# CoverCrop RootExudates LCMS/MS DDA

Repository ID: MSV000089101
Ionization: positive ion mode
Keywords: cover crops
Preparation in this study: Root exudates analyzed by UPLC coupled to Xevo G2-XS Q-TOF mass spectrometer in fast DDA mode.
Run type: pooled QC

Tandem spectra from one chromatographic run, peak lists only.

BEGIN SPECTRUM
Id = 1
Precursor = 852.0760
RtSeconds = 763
89.0604: 2
133.0884: 2
135.1069: 3
144.0779: 3
177.1156: 3
179.1220: 2
188.0995: 4
210.1188: 2
232.1212: 2
310.2315: 2
711.9962: 2
818.5353: 62
819.0212: 33
819.0777: 2
819.5220: 15
830.0443: 4
831.4722: 2
833.5629: 4
852.0812: 100
END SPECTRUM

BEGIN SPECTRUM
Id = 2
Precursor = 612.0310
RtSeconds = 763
97.0594: 53
276.8037: 33
336.3477: 40
357.2033: 75
381.7533: 46
413.8006: 37
426.7983: 54
479.3502: 33
512.4604: 58
542.6610: 49
553.3445: 100
553.6893: 84
553.9968: 42
556.3069: 53
560.7020: 42
567.3630: 46
568.0178: 37
568.4498: 35
569.6933: 54
582.6920: 35
583.7043: 37
584.0111: 77
589.3893: 37
595.4284: 37
END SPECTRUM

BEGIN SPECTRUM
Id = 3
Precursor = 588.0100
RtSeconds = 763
89.0660: 6
102.0645: 4
133.0407: 4
133.0862: 7
134.0910: 4
144.0823: 6
166.0846: 11
177.1084: 8
232.1245: 4
288.9815: 4
319.1376: 5
333.0699: 5
385.9815: 4
389.7402: 4
400.7090: 4
415.2655: 6
450.2477: 9
452.9348: 10
469.3600: 5
529.3731: 4
538.9968: 4
542.1305: 5
546.4675: 6
568.3550: 100
568.3733: 27
568.6898: 60
568.7138: 15
569.0262: 16
569.3320: 4
569.3605: 5
END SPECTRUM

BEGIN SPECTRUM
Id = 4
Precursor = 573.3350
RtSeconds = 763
83.0918: 9
89.0579: 17
111.1216: 12
124.0896: 18
133.0883: 32
144.0716: 8
144.0801: 18
144.0901: 26
146.1261: 8
177.1084: 10
179.9564: 7
188.1019: 11
232.1297: 10
273.1703: 10
297.3271: 8
375.0719: 9
377.2137: 22
393.2143: 7
419.2687: 8
421.2461: 7
515.3749: 8
553.3562: 15
553.6798: 79
554.0170: 100
554.3622: 14
554.7516: 23
557.3791: 7
573.3411: 8
END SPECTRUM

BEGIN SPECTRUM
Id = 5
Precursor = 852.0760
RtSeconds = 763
113.1315: 2
133.0926: 2
144.0752: 4
166.1017: 4
233.1329: 3
267.1561: 2
287.1532: 2
298.3344: 1
377.2299: 3
468.8500: 2
494.3032: 1
582.6884: 3
585.3871: 1
639.3745: 2
655.2332: 1
701.6235: 2
766.9724: 1
781.1432: 6
818.5262: 40
818.6771: 1
819.0315: 44
819.5299: 21
820.0225: 2
829.5185: 2
829.5527: 2
852.0762: 100
END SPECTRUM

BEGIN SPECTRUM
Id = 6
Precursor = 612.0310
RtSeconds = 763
88.0452: 29
114.8923: 26
133.0807: 48
205.1912: 26
283.1714: 30
283.2555: 30
351.0666: 33
407.1909: 29
437.2376: 26
459.3774: 30
475.1564: 33
513.2410: 29
553.3344: 28
553.6820: 61
554.0184: 51
568.0371: 41
568.3509: 100
569.2075: 34
569.6440: 44
574.4465: 29
576.3599: 27
583.6839: 54
590.0284: 32
592.7157: 35
END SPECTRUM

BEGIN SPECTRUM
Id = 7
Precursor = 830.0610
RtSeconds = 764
133.0849: 4
188.1059: 2
210.1169: 4
210.1310: 3
232.1310: 5
314.2509: 3
385.3760: 3
429.1126: 3
788.5204: 2
796.5164: 77
797.0161: 56
797.5078: 13
797.5380: 4
798.0220: 3
808.0231: 3
830.0667: 100
END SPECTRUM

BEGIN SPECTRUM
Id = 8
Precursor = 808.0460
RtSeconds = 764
117.0901: 2
133.0808: 3
133.0874: 6
134.0945: 2
144.0796: 3
162.1226: 2
166.0868: 7
182.9543: 2
188.1054: 13
210.1151: 9
221.1659: 2
232.1377: 4
253.1296: 3
336.2622: 7
380.2735: 2
385.3684: 2
392.2083: 2
402.2958: 3
419.2240: 2
420.6989: 5
516.3598: 2
543.3988: 3
558.6780: 2
568.3586: 4
597.3985: 5
653.0261: 3
662.3972: 2
739.9039: 2
745.4023: 2
772.2618: 2
774.4970: 48
775.0067: 24
775.5105: 9
775.9977: 2
789.4496: 2
808.0527: 100
END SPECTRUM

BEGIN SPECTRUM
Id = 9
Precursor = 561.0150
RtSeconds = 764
89.0640: 15
133.0769: 21
133.0863: 18
377.2146: 23
409.7526: 24
437.2447: 26
455.1745: 19
513.1431: 12
521.2645: 13
538.6631: 50
538.6810: 54
539.0125: 100
539.3362: 16
539.6749: 42
547.3849: 25
END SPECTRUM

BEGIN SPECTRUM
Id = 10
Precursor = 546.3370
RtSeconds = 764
89.0661: 61
99.1260: 43
144.0748: 83
177.1144: 100
210.1151: 28
232.1320: 45
506.3622: 33
518.3526: 30
524.3279: 26
524.6581: 50
524.8476: 31
END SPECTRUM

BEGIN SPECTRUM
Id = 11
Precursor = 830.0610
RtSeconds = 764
89.0582: 2
133.0838: 2
144.0740: 2
145.0866: 2
166.0865: 2
175.1413: 2
178.1217: 3
231.1301: 2
298.1664: 2
314.2371: 2
345.2440: 2
358.2721: 2
599.9098: 4
752.9974: 3
759.5919: 3
788.5552: 2
796.5099: 52
796.5358: 12
797.0032: 29
797.0300: 40
797.5218: 19
798.0132: 3
808.5398: 3
815.6448: 2
830.0632: 100
END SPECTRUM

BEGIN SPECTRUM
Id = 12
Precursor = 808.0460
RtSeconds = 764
89.0596: 4
133.0859: 6
144.0745: 4
144.0850: 3
166.0922: 5
177.1153: 3
210.1160: 6
336.2559: 3
341.3549: 4
485.3399: 3
490.8623: 3
539.3456: 3
774.5015: 78
775.0045: 43
775.4987: 15
775.5284: 4
775.9943: 3
776.0143: 3
785.5255: 7
788.0587: 3
808.0562: 100
END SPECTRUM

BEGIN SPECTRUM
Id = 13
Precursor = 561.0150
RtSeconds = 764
57.0717: 12
133.0826: 29
239.1356: 20
267.2638: 12
287.1513: 12
401.3667: 10
422.7318: 10
485.3357: 12
525.3915: 15
525.4570: 19
538.6652: 79
538.6889: 88
539.0006: 100
539.0223: 99
539.3342: 43
539.3511: 25
539.6647: 30
539.6808: 15
END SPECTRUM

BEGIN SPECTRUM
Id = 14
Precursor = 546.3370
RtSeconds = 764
89.0610: 14
133.0806: 26
158.1082: 19
177.0985: 29
177.1172: 24
199.1017: 21
210.1158: 16
377.2160: 23
421.2335: 22
523.9883: 61
524.3320: 100
524.9973: 16
END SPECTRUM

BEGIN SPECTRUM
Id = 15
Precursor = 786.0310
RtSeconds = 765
87.0501: 5
89.0592: 5
133.0866: 14
144.0772: 13
166.0893: 24
170.1115: 3
177.1140: 20
178.1143: 3
188.1041: 23
210.1129: 4
210.1217: 6
224.1247: 4
232.1276: 6
286.0223: 3
314.2477: 11
342.3484: 3
357.3266: 3
358.2760: 4
358.7823: 8
377.2380: 5
378.2283: 4
386.3714: 4
402.8336: 7
421.2810: 3
428.0341: 3
494.9913: 3
539.3439: 3
539.4265: 3
553.6783: 3
570.3276: 3
743.5847: 3
752.4895: 84
752.9898: 67
753.5058: 12
763.5287: 3
786.0378: 100
END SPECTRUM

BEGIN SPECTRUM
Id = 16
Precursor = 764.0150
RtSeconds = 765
89.0600: 12
117.0885: 8
117.0950: 13
133.0859: 44
134.0904: 11
134.0992: 12
144.0758: 17
166.0916: 32
177.1138: 17
188.0996: 22
188.1121: 17
223.1525: 13
232.1255: 14
232.1349: 26
254.1411: 13
276.1558: 9
292.2332: 7
376.1997: 16
377.2281: 13
399.2795: 8
414.3008: 10
419.2299: 12
421.2617: 10
485.3671: 7
486.3634: 7
528.6472: 6
648.4238: 9
730.4569: 8
730.4814: 14
730.9672: 29
730.9980: 15
731.4702: 27
764.0206: 100
END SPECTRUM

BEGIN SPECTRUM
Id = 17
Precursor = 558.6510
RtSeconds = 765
133.0859: 7
149.0304: 6
166.0850: 6
188.1012: 13
254.2927: 7
316.6616: 6
384.0436: 12
479.2567: 9
488.8068: 7
509.3206: 15
515.3732: 7
518.3431: 7
519.2778: 22
519.3113: 7
519.6792: 9
523.9946: 6
529.6502: 16
538.6811: 18
538.9788: 8
539.0062: 60
539.3399: 100
539.6693: 35
540.0121: 53
END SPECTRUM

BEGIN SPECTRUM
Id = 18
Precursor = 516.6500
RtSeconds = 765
89.0636: 100
110.1083: 27
133.0872: 98
144.0743: 23
307.0994: 31
315.1602: 24
363.1761: 67
419.2325: 51
443.3146: 30
466.3137: 25
471.4308: 30
473.3488: 28
475.4323: 25
END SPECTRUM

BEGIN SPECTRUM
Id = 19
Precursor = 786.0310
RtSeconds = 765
89.0652: 6
117.0974: 3
133.0857: 9
133.0934: 3
144.0732: 3
166.0875: 5
177.1108: 3
177.1206: 3
188.1035: 7
210.1226: 3
232.1222: 3
314.2436: 4
336.7750: 5
358.7762: 3
421.2362: 3
668.4072: 3
752.4879: 88
752.9837: 36
753.0157: 13
753.4936: 27
786.0427: 100
END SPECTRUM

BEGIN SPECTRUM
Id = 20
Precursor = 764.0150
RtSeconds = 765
97.0919: 7
97.1038: 13
111.1194: 8
115.0722: 6
117.0883: 7
125.1305: 6
133.0835: 17
144.0754: 11
156.0998: 6
166.0883: 20
166.0980: 23
177.1115: 8
178.1184: 8
188.0996: 5
210.1130: 14
210.1213: 6
221.1436: 8
232.1300: 18
277.1737: 9
309.2218: 7
336.7624: 6
341.3418: 10
377.2263: 6
419.2289: 5
421.2325: 9
687.1056: 9
727.4448: 9
730.4755: 69
730.5150: 15
730.9764: 58
731.4745: 29
764.0176: 100
END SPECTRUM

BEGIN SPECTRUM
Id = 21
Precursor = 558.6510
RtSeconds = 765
133.0841: 29
144.0802: 24
147.1016: 31
158.0989: 20
188.0969: 21
190.1265: 27
213.1142: 17
377.2113: 19
400.2603: 19
455.2838: 18
501.1738: 20
514.2328: 23
515.3438: 17
519.2634: 61
519.6630: 17
529.6746: 20
531.6903: 16
538.6885: 40
538.9831: 17
539.0035: 100
539.3266: 72
539.3420: 50
539.3713: 81
539.6570: 29
539.6751: 74
540.0148: 59
541.4666: 31
542.4813: 18
544.5760: 23
END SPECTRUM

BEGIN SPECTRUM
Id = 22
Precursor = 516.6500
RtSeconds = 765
89.0675: 69
124.0779: 58
133.0867: 98
144.0743: 75
221.1364: 42
307.8177: 46
377.2195: 100
421.2758: 49
471.3333: 45
475.2447: 55
479.9809: 74
481.2580: 54
END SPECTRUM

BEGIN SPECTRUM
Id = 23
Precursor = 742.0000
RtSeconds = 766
83.0873: 13
84.0960: 16
89.0602: 44
116.0875: 13
133.0872: 61
134.0921: 21
136.0886: 18
144.0754: 65
144.0836: 28
155.1852: 14
166.0905: 54
177.1068: 17
177.1209: 28
188.1004: 34
188.1103: 52
198.2342: 11
210.1157: 36
221.1435: 12
232.1279: 26
290.1854: 19
314.2430: 21
331.1768: 15
419.2185: 14
471.3391: 19
499.3503: 16
513.3942: 12
514.3890: 18
557.4200: 13
708.4654: 100
708.9611: 91
709.4697: 37
742.0091: 64
END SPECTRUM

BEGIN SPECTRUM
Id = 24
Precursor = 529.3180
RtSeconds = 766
69.0682: 18
89.0578: 67
89.0664: 29
100.8601: 19
124.0825: 18
133.0877: 36
144.0803: 29
177.1137: 29
179.1298: 19
180.0126: 19
275.1223: 17
333.1929: 20
375.1933: 18
377.2093: 18
399.1184: 17
427.3071: 19
437.2442: 38
474.7307: 19
489.3376: 33
500.3615: 26
507.2757: 42
509.3287: 51
509.6511: 100
509.9848: 17
510.3365: 68
527.1801: 20
529.3173: 36
END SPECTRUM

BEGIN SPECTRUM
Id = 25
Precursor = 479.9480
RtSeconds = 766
72.0842: 36
85.1063: 77
97.0770: 100
107.9664: 56
107.9787: 47
203.0253: 27
221.1319: 32
255.2046: 48
267.1399: 30
309.1934: 32
318.1421: 27
318.1672: 36
386.0944: 27
413.2599: 29
435.2135: 32
439.3163: 50
END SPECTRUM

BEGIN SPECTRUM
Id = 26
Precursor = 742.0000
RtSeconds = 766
89.0605: 16
97.1028: 6
117.0922: 13
133.0862: 68
144.0734: 36
166.0853: 21
166.0953: 15
177.1136: 7
188.0960: 10
188.1093: 20
210.1164: 15
232.1262: 14
232.1354: 17
233.1611: 6
254.1431: 11
292.2241: 6
315.2245: 6
328.2725: 6
333.1940: 11
377.2302: 8
421.2454: 7
437.2553: 12
443.2892: 6
538.6733: 6
677.2155: 8
708.4584: 100
708.4928: 14
708.9598: 52
708.9891: 11
709.4661: 34
END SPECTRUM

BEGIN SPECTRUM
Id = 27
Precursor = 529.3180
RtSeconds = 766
89.0595: 65
102.0724: 100
133.0917: 30
143.0671: 27
144.0728: 32
149.1291: 22
220.0973: 28
300.1547: 20
418.2456: 29
438.1779: 23
444.1368: 25
489.3376: 20
509.6710: 20
509.9991: 65
END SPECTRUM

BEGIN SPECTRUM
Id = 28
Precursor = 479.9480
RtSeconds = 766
66.9953: 26
89.0684: 100
95.0460: 26
131.0776: 37
139.0474: 72
156.0613: 28
206.0391: 26
214.1356: 28
219.0663: 29
231.0964: 29
257.2190: 28
258.8184: 26
281.1003: 40
294.9091: 38
295.1833: 97
301.1338: 28
319.1789: 29
320.1700: 44
333.1873: 44
347.1927: 26
368.1322: 29
397.1943: 46
431.2799: 26
END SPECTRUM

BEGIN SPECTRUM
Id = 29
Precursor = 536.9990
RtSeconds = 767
89.0580: 30
113.1386: 34
117.0930: 24
134.0906: 24
166.0988: 100
188.1042: 54
199.0890: 26
222.1451: 23
501.3629: 44
504.3223: 23
509.3182: 41
509.6682: 28
521.4958: 29
END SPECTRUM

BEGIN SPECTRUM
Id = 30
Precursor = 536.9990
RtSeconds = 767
125.1000: 57
133.0925: 66
135.1173: 33
188.1133: 39
256.2733: 57
277.2272: 34
307.2201: 37
327.9265: 34
367.2970: 40
385.2591: 43
395.7835: 43
397.2072: 33
457.3242: 59
471.2435: 34
474.5723: 39
481.2818: 80
498.3064: 51
507.7870: 41
509.3190: 94
509.9829: 100
END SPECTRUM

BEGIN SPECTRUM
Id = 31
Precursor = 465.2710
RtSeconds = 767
102.0734: 100
109.0956: 25
123.1244: 24
144.9976: 19
166.0958: 24
171.0317: 29
217.0507: 23
241.0759: 17
243.0516: 17
333.2927: 29
343.2052: 25
377.2634: 17
385.1896: 23
424.2891: 17
425.2768: 27
425.2928: 17
434.0734: 23
437.2431: 19
465.2704: 92
END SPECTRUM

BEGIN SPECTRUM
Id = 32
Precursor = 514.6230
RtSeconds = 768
62.9796: 43
128.0358: 30
133.0970: 33
142.9363: 35
161.1241: 30
188.1082: 40
239.1656: 44
243.2062: 54
265.1101: 29
270.9408: 40
317.0992: 29
329.1992: 29
347.2593: 92
363.1760: 33
384.8264: 63
413.2977: 100
419.2274: 29
435.2212: 32
469.3452: 29
493.3055: 30
497.4128: 30
END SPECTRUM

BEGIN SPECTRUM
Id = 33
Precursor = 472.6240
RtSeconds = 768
69.0696: 51
81.0729: 72
144.0867: 62
166.0973: 67
177.1146: 82
177.1214: 85
199.0972: 54
210.1004: 51
226.0211: 51
244.1714: 67
290.7251: 85
301.1943: 49
305.1604: 54
329.2458: 51
357.0583: 59
377.2295: 90
420.1048: 59
469.3541: 100
END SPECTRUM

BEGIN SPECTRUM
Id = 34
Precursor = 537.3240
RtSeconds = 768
80.9475: 46
89.0622: 59
160.0956: 44
166.0837: 49
259.1400: 51
282.2744: 56
283.0526: 59
297.2734: 49
328.1323: 51
413.3178: 46
422.3925: 49
433.7904: 44
509.3261: 100
509.6598: 100
509.9806: 63
537.3295: 68
END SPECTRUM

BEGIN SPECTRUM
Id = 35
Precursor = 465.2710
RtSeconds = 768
80.0585: 45
89.0580: 19
91.0604: 16
93.0723: 15
133.0899: 13
170.9921: 15
210.1497: 25
265.1779: 14
291.1754: 15
307.2447: 15
365.1963: 22
399.2712: 15
425.2133: 15
425.3040: 14
435.2155: 15
465.2697: 100
END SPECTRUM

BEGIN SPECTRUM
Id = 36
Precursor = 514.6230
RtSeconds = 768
62.9777: 45
80.0543: 70
141.0343: 39
177.0697: 51
202.1210: 57
280.2325: 41
296.1987: 62
310.1450: 37
352.2764: 41
363.1755: 100
363.1866: 45
372.1544: 37
395.3185: 80
396.3262: 70
END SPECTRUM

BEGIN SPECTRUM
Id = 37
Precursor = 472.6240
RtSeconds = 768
85.1041: 27
89.0610: 34
97.1062: 45
107.9625: 27
133.0811: 100
133.0889: 73
139.1214: 26
159.1084: 77
199.1078: 29
225.2479: 55
229.1410: 36
245.0504: 25
253.1245: 38
261.1310: 29
287.1426: 34
333.1995: 29
375.1692: 43
419.2245: 26
421.2525: 33
445.2975: 30
END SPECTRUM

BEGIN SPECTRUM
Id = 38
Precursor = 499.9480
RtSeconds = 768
85.0661: 34
89.0506: 38
89.0650: 100
125.0957: 34
132.9884: 40
189.1161: 42
257.0812: 51
260.1741: 38
331.1694: 47
361.3072: 38
418.1891: 34
441.2296: 43
452.6922: 43
468.8600: 42
469.3481: 45
END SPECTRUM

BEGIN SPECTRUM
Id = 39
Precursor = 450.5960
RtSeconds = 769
69.0704: 58
71.0846: 64
122.9451: 61
369.3167: 58
405.2315: 100
411.2740: 58
438.4445: 76
END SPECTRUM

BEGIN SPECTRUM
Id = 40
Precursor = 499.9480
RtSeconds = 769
154.1216: 55
249.0616: 61
283.1890: 64
303.2304: 55
334.3759: 100
357.0977: 45
377.8039: 66
387.3740: 59
459.3706: 50
477.7794: 43
END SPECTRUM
